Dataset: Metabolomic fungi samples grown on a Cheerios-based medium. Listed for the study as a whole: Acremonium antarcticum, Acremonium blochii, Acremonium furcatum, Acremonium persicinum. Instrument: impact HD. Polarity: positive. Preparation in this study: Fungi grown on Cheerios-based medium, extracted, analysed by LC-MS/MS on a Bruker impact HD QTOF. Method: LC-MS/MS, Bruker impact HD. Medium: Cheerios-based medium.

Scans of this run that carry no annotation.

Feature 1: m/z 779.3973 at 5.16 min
- m/z:564.362 | y:7
- m/z:543.383 | y:5
- m/z:542.382 | y:10
- m/z:514.389 | y:5
- m/z:336.290 | y:5
- m/z:308.295 | y:7
- m/z:257.079 | y:23
- m/z:236.100 | y:18
- m/z:235.097 | y:100
- m/z:217.086 | y:20

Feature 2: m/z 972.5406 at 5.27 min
- m/z:842.487 | y:14
- m/z:841.480 | y:20
- m/z:756.428 | y:18
- m/z:625.370 | y:17
- m/z:624.374 | y:38
- m/z:543.303 | y:14
- m/z:542.297 | y:45
- m/z:516.282 | y:30
- m/z:457.244 | y:15
- m/z:446.247 | y:21
- m/z:445.244 | y:100
- m/z:397.245 | y:17
- m/z:361.194 | y:19
- m/z:360.191 | y:54
- m/z:346.177 | y:50
- m/z:335.181 | y:16
- m/z:334.177 | y:87
- m/z:199.107 | y:16

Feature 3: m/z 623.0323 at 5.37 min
- m/z:623.033 | y:100
- m/z:559.015 | y:5
- m/z:558.018 | y:28
- m/z:541.006 | y:5
- m/z:540.007 | y:82
- m/z:477.989 | y:33
- m/z:475.993 | y:19
- m/z:457.984 | y:5
- m/z:455.986 | y:15
- m/z:415.970 | y:14
- m/z:413.975 | y:9
- m/z:393.970 | y:16
- m/z:351.959 | y:9
- m/z:331.952 | y:10
- m/z:295.153 | y:5
- m/z:289.947 | y:7
- m/z:137.056 | y:7
- m/z:123.041 | y:7

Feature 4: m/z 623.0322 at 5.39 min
- m/z:623.031 | y:100
- m/z:558.015 | y:28
- m/z:541.010 | y:8
- m/z:540.007 | y:80
- m/z:477.992 | y:23
- m/z:475.991 | y:17
- m/z:457.983 | y:5
- m/z:455.986 | y:15
- m/z:415.975 | y:10
- m/z:413.977 | y:9
- m/z:394.970 | y:5
- m/z:393.970 | y:17
- m/z:353.954 | y:5
- m/z:351.954 | y:6
- m/z:331.953 | y:6
- m/z:255.119 | y:5
- m/z:123.042 | y:6
- m/z:97.065 | y:7

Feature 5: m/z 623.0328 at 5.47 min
- m/z:623.032 | y:100
- m/z:620.442 | y:9
- m/z:558.016 | y:31
- m/z:541.010 | y:8
- m/z:540.005 | y:84
- m/z:478.990 | y:5
- m/z:477.990 | y:27
- m/z:475.995 | y:19
- m/z:457.988 | y:6
- m/z:455.986 | y:14
- m/z:415.973 | y:9
- m/z:413.978 | y:11
- m/z:393.972 | y:14
- m/z:331.952 | y:9
- m/z:329.956 | y:5
- m/z:251.126 | y:4
- m/z:181.081 | y:5
- m/z:123.041 | y:5

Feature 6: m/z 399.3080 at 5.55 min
- m/z:399.308 | y:100
- m/z:397.414 | y:3
- m/z:397.292 | y:3
- m/z:354.363 | y:1
- m/z:353.359 | y:5
- m/z:352.358 | y:12
- m/z:267.120 | y:1
- m/z:151.147 | y:1
- m/z:139.075 | y:1
- m/z:137.098 | y:1
- m/z:123.118 | y:1
- m/z:123.079 | y:1
- m/z:123.042 | y:1
- m/z:109.100 | y:1
- m/z:109.064 | y:1
- m/z:99.041 | y:1
- m/z:97.063 | y:1
- m/z:95.086 | y:1

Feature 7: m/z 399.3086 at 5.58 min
- m/z:399.308 | y:100
- m/z:397.418 | y:6
- m/z:353.360 | y:15
- m/z:352.358 | y:43

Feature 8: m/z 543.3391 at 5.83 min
- m/z:543.340 | y:62
- m/z:487.274 | y:6
- m/z:409.250 | y:6
- m/z:408.243 | y:24
- m/z:407.241 | y:100
- m/z:329.157 | y:4
- m/z:308.296 | y:5
- m/z:255.120 | y:4
- m/z:221.114 | y:4
- m/z:209.080 | y:5
- m/z:195.101 | y:7
- m/z:181.082 | y:8
- m/z:149.074 | y:5
- m/z:137.097 | y:4
- m/z:123.115 | y:4
- m/z:123.041 | y:5

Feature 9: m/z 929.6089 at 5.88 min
- m/z:478.304 | y:6
- m/z:477.300 | y:27
- m/z:476.298 | y:100
- m/z:475.287 | y:16
- m/z:474.284 | y:39

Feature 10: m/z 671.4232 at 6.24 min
- m/z:671.424 | y:100
- m/z:669.410 | y:2
- m/z:615.361 | y:4
- m/z:408.244 | y:8
- m/z:407.241 | y:36
- m/z:361.218 | y:8
- m/z:360.215 | y:37
- m/z:255.122 | y:2
- m/z:237.109 | y:2
- m/z:123.041 | y:2

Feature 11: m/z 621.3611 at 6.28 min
- m/z:621.363 | y:100
- m/z:619.440 | y:3
- m/z:565.297 | y:3
- m/z:558.016 | y:8
- m/z:541.012 | y:3
- m/z:540.005 | y:20
- m/z:522.315 | y:2
- m/z:521.310 | y:8
- m/z:519.294 | y:4
- m/z:477.988 | y:8
- m/z:475.995 | y:5
- m/z:455.988 | y:5
- m/z:415.975 | y:3
- m/z:413.977 | y:2
- m/z:393.971 | y:4
- m/z:351.959 | y:2
- m/z:331.955 | y:3
- m/z:123.041 | y:2

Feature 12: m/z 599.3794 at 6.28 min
- m/z:548.319 | y:25
- m/z:378.191 | y:31
- m/z:331.154 | y:43
- m/z:323.132 | y:18
- m/z:322.128 | y:98
- m/z:304.118 | y:43
- m/z:294.134 | y:33
- m/z:278.138 | y:17
- m/z:277.127 | y:13
- m/z:276.123 | y:78
- m/z:260.128 | y:12
- m/z:258.112 | y:15
- m/z:257.080 | y:15
- m/z:248.129 | y:18
- m/z:232.133 | y:100
- m/z:230.118 | y:63
- m/z:204.139 | y:15
- m/z:169.050 | y:18
